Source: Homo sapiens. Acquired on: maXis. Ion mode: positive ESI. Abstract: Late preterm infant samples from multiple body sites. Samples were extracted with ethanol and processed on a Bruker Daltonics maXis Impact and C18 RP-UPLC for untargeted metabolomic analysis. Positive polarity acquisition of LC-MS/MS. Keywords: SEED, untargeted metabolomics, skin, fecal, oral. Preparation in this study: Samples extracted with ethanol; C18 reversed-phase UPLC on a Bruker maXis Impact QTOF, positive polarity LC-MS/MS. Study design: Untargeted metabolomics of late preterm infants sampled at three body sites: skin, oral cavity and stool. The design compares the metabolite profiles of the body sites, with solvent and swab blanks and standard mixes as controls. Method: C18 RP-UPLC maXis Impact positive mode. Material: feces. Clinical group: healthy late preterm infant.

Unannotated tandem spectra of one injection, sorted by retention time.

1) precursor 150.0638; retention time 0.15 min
77.041 | 22%
95.051 | 33%
105.035 | 100%
106.047 | 5%

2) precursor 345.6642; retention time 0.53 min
81.034 | 4%
85.029 | 6%
86.099 | 6%
105.034 | 100%
106.037 | 13%
110.071 | 16%
116.073 | 4%
127.040 | 6%
163.076 | 87%
164.080 | 11%
164.107 | 7%
166.063 | 5%
190.137 | 5%
194.117 | 17%
197.012 | 6%
212.127 | 10%
230.140 | 17%
234.123 | 29%
235.125 | 6%
248.149 | 5%
253.132 | 5%
301.166 | 6%
331.180 | 11%

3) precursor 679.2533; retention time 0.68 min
337.105 | 51%
338.109 | 15%
365.136 | 100%
366.142 | 21%
367.143 | 5%

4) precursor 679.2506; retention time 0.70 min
337.105 | 62%
338.108 | 13%
365.137 | 100%
366.139 | 26%
367.143 | 4%
622.034 | 4%

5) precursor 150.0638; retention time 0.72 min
77.040 | 15%
95.050 | 30%
105.036 | 100%
106.047 | 6%
122.018 | 3%
150.065 | 4%

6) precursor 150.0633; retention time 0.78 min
77.041 | 18%
95.050 | 41%
99.006 | 4%
105.036 | 100%
106.038 | 11%
150.063 | 4%

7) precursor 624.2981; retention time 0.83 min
477.988 | 4%
540.005 | 11%
558.016 | 4%
622.029 | 100%

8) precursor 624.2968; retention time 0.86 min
477.989 | 4%
540.005 | 10%
558.016 | 4%
622.029 | 100%

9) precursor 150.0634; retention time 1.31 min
77.039 | 17%
95.050 | 32%
105.036 | 100%
106.041 | 5%

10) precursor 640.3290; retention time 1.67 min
164.108 | 13%
194.120 | 9%
196.135 | 19%
199.181 | 8%
227.176 | 9%
230.138 | 14%
277.191 | 52%
278.194 | 9%
279.209 | 6%
281.147 | 8%
305.184 | 24%
307.201 | 20%
308.205 | 8%
317.183 | 6%
325.211 | 6%
335.197 | 15%
343.224 | 7%
353.209 | 8%
392.193 | 9%
393.190 | 5%
394.235 | 100%
395.238 | 23%
406.232 | 21%
407.241 | 5%
424.244 | 37%
425.247 | 10%
460.265 | 10%
602.027 | 13%

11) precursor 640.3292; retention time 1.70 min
164.108 | 12%
194.117 | 12%
196.133 | 25%
197.137 | 6%
199.180 | 9%
212.129 | 7%
227.175 | 10%
230.139 | 19%
277.191 | 45%
278.196 | 10%
279.205 | 6%
281.148 | 8%
289.192 | 6%
305.186 | 22%
307.201 | 21%
325.214 | 9%
335.197 | 10%
343.224 | 6%
371.220 | 5%
392.187 | 8%
394.234 | 100%
395.237 | 26%
406.235 | 24%
424.243 | 42%
425.250 | 10%
460.263 | 6%
487.265 | 6%
602.022 | 13%

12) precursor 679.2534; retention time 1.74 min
337.106 | 53%
338.108 | 11%
365.136 | 100%
366.141 | 24%
367.140 | 4%

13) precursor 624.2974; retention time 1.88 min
477.989 | 4%
540.006 | 10%
558.016 | 3%
622.029 | 100%

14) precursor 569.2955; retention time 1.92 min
86.097 | 6%
164.108 | 12%
196.134 | 19%
212.131 | 7%
230.139 | 9%
245.184 | 8%
323.122 | 5%
323.197 | 100%
324.197 | 19%
325.202 | 7%
353.209 | 11%
354.211 | 7%
371.215 | 16%
372.222 | 6%
389.225 | 18%
390.235 | 5%
392.194 | 6%
551.282 | 5%

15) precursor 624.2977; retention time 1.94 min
477.989 | 4%
540.006 | 11%
558.017 | 4%
622.029 | 100%

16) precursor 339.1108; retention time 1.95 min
105.034 | 21%
149.060 | 5%
163.076 | 23%
301.050 | 6%
337.105 | 100%

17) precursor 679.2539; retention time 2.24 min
337.104 | 55%
338.108 | 7%
365.136 | 100%
366.139 | 21%

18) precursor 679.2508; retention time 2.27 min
337.106 | 55%
338.106 | 10%
365.079 | 4%
365.137 | 100%
366.139 | 23%
367.139 | 4%

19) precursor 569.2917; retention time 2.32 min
86.097 | 4%
164.107 | 12%
196.134 | 13%
210.113 | 7%
212.127 | 3%
217.119 | 4%
230.138 | 4%
245.186 | 10%
277.191 | 6%
323.197 | 100%
324.200 | 18%
353.208 | 11%
371.219 | 12%
389.229 | 8%
533.272 | 6%

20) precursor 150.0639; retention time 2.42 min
77.040 | 35%
95.050 | 24%
105.036 | 100%
106.039 | 4%

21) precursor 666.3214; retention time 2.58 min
133.060 | 9%
171.110 | 5%
181.097 | 11%
199.107 | 26%
223.109 | 8%
284.195 | 11%
308.194 | 5%
312.192 | 8%
336.195 | 8%
337.108 | 12%
444.245 | 6%
622.029 | 100%
623.029 | 11%

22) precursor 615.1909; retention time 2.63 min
301.075 | 21%
337.105 | 100%
338.107 | 20%

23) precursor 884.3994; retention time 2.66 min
217.118 | 100%
218.122 | 9%
295.095 | 11%
309.106 | 8%
311.124 | 7%
330.203 | 21%
339.120 | 23%
340.122 | 7%
375.144 | 10%
378.167 | 6%
408.178 | 9%
422.192 | 29%
423.194 | 6%
452.203 | 46%
453.207 | 11%
470.214 | 8%
488.225 | 10%
519.179 | 5%
560.293 | 6%
632.264 | 8%
638.301 | 12%
650.292 | 13%
651.289 | 5%
668.313 | 33%
669.321 | 9%
866.390 | 22%
867.395 | 10%
884.401 | 8%

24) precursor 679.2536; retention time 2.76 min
217.123 | 3%
337.104 | 50%
338.106 | 10%
365.075 | 4%
365.137 | 100%
366.140 | 24%
367.144 | 3%

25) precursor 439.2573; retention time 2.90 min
149.059 | 6%
152.072 | 100%
153.075 | 8%
181.098 | 4%
194.122 | 6%
215.022 | 5%
237.160 | 34%
238.163 | 12%
265.158 | 40%
266.156 | 6%
293.152 | 7%
399.082 | 8%
437.250 | 4%
439.254 | 19%

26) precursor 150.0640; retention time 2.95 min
77.041 | 16%
95.050 | 37%
105.036 | 100%
106.040 | 5%

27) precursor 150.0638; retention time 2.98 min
77.040 | 22%
95.050 | 25%
105.035 | 100%
106.046 | 10%
107.041 | 4%

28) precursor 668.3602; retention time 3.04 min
164.106 | 8%
194.116 | 11%
196.131 | 18%
199.180 | 15%
230.139 | 22%
277.191 | 62%
278.194 | 9%
279.205 | 14%
305.187 | 56%
307.199 | 21%
309.184 | 19%
317.190 | 10%
325.208 | 10%
335.195 | 19%
337.106 | 11%
371.217 | 10%
392.195 | 21%
422.265 | 100%
423.267 | 25%
434.265 | 33%
435.272 | 11%
452.278 | 49%
453.277 | 12%
487.266 | 9%
488.297 | 8%
622.031 | 79%
623.028 | 10%
650.357 | 9%

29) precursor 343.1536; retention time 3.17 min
86.098 | 19%
105.034 | 97%
106.037 | 9%
163.077 | 100%
164.080 | 15%
181.053 | 5%
197.014 | 4%
215.022 | 4%

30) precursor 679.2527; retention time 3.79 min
337.105 | 51%
338.109 | 8%
365.137 | 100%
366.140 | 21%

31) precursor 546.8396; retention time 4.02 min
233.080 | 11%
337.106 | 100%
338.110 | 18%

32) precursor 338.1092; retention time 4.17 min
105.036 | 33%
163.076 | 21%
215.021 | 16%
338.110 | 100%

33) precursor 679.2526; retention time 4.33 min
144.083 | 3%
337.106 | 49%
338.109 | 11%
365.137 | 100%
366.141 | 25%

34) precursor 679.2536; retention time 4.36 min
337.105 | 54%
338.107 | 10%
365.136 | 100%
366.141 | 27%
367.140 | 3%

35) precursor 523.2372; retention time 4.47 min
127.040 | 7%
337.106 | 10%
338.110 | 4%
411.222 | 6%
425.272 | 100%
426.272 | 35%
443.279 | 32%
444.279 | 10%
523.239 | 36%

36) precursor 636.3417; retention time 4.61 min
136.076 | 16%
144.081 | 32%
156.082 | 12%
171.091 | 9%
183.092 | 61%
184.092 | 11%
199.108 | 6%
295.167 | 8%
296.179 | 6%
301.161 | 5%
313.153 | 9%
316.168 | 11%
330.180 | 8%
331.181 | 5%
337.099 | 5%
342.182 | 100%
343.186 | 22%
399.079 | 7%
636.341 | 8%

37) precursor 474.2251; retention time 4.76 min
124.040 | 9%
125.047 | 11%
126.056 | 7%
140.070 | 4%
168.063 | 16%
179.082 | 13%
194.119 | 87%
195.118 | 9%
197.009 | 5%
215.019 | 5%
225.088 | 14%
235.071 | 5%
235.144 | 14%
253.153 | 10%
263.083 | 8%
264.081 | 4%
281.093 | 6%
281.150 | 100%
282.156 | 17%
291.136 | 57%
292.140 | 9%
309.149 | 11%

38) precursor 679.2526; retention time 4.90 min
337.105 | 49%
338.109 | 8%
365.137 | 100%
366.139 | 24%

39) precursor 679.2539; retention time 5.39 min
337.107 | 59%
338.109 | 10%
365.137 | 100%
366.139 | 23%
367.143 | 4%
391.088 | 4%

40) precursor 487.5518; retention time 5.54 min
105.034 | 13%
149.062 | 5%
162.114 | 100%
163.118 | 10%
197.014 | 15%
215.024 | 13%
391.088 | 8%
426.196 | 13%

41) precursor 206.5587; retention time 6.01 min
56.970 | 3%
77.040 | 19%
95.050 | 18%
105.036 | 100%
106.039 | 6%
117.004 | 4%
150.985 | 13%
151.988 | 4%
160.994 | 20%
168.996 | 6%
179.004 | 48%
180.003 | 5%
184.006 | 3%
197.014 | 68%
198.014 | 4%
202.012 | 4%

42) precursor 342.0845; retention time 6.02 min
95.051 | 5%
105.035 | 100%
106.038 | 7%
149.061 | 63%
150.064 | 5%
150.985 | 18%
163.077 | 14%
168.995 | 8%
194.977 | 4%
195.011 | 12%
212.985 | 16%
230.996 | 7%
239.002 | 21%
265.017 | 5%
283.028 | 21%

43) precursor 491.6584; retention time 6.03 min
105.035 | 42%
106.038 | 4%
149.061 | 65%
150.065 | 6%
179.003 | 4%
197.013 | 7%
215.024 | 11%
267.056 | 6%
285.066 | 10%
334.098 | 100%
335.101 | 13%
345.066 | 3%
371.082 | 14%
389.093 | 9%
475.109 | 29%
476.112 | 8%

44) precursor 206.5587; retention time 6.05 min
77.040 | 16%
95.049 | 13%
105.036 | 100%
106.039 | 8%
117.002 | 4%
150.985 | 13%
160.993 | 18%
168.996 | 11%
179.002 | 43%
180.001 | 4%
197.014 | 60%
198.017 | 6%
202.013 | 4%

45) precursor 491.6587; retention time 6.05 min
105.035 | 42%
106.038 | 4%
149.061 | 67%
150.064 | 6%
179.003 | 4%
197.013 | 6%
215.024 | 12%
267.056 | 6%
285.066 | 9%
334.099 | 100%
335.102 | 12%
345.066 | 3%
371.082 | 13%
372.086 | 3%
389.093 | 9%
475.110 | 27%
476.113 | 8%

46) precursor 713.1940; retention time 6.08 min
149.063 | 5%
215.022 | 3%
285.066 | 5%
337.107 | 6%
338.112 | 4%
371.080 | 5%
372.081 | 3%
389.094 | 5%
399.078 | 100%
400.078 | 21%
401.079 | 4%
417.087 | 67%
418.090 | 14%
619.227 | 4%

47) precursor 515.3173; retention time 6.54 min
86.099 | 10%
95.087 | 5%
104.084 | 4%
104.108 | 82%
105.112 | 8%
146.984 | 22%
180.960 | 5%
184.076 | 14%
190.974 | 4%
198.969 | 7%
228.979 | 4%
240.100 | 4%
255.000 | 4%
313.275 | 32%
314.280 | 7%
334.962 | 6%
437.197 | 4%
449.200 | 5%
459.167 | 4%
459.250 | 100%
460.253 | 18%
467.205 | 6%
478.260 | 7%
478.337 | 20%
479.345 | 7%
485.782 | 8%
486.278 | 5%
515.319 | 15%

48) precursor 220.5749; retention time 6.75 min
77.041 | 12%
95.051 | 17%
105.035 | 100%
106.038 | 7%
117.000 | 5%
150.986 | 20%
160.994 | 7%
168.995 | 8%
179.003 | 25%
197.012 | 56%
215.023 | 88%
216.028 | 8%

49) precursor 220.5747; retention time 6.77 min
77.040 | 7%
95.052 | 21%
105.035 | 100%
106.036 | 8%
132.959 | 3%
150.985 | 20%
160.993 | 15%
161.098 | 5%
167.001 | 3%
168.995 | 13%
179.004 | 46%
183.033 | 3%
197.014 | 53%
198.019 | 7%
212.988 | 3%
214.990 | 5%
215.024 | 92%
216.029 | 8%

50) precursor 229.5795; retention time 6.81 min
77.039 | 4%
95.049 | 15%
105.036 | 74%
106.037 | 3%
131.001 | 4%
160.992 | 12%
163.075 | 6%
179.003 | 35%
197.013 | 79%
198.017 | 10%
211.028 | 4%
214.988 | 5%
215.024 | 100%
216.027 | 10%
217.027 | 4%

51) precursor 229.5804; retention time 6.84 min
95.050 | 14%
105.035 | 89%
106.039 | 6%
160.991 | 11%
163.070 | 4%
179.003 | 39%
197.014 | 51%
215.024 | 100%
216.024 | 5%
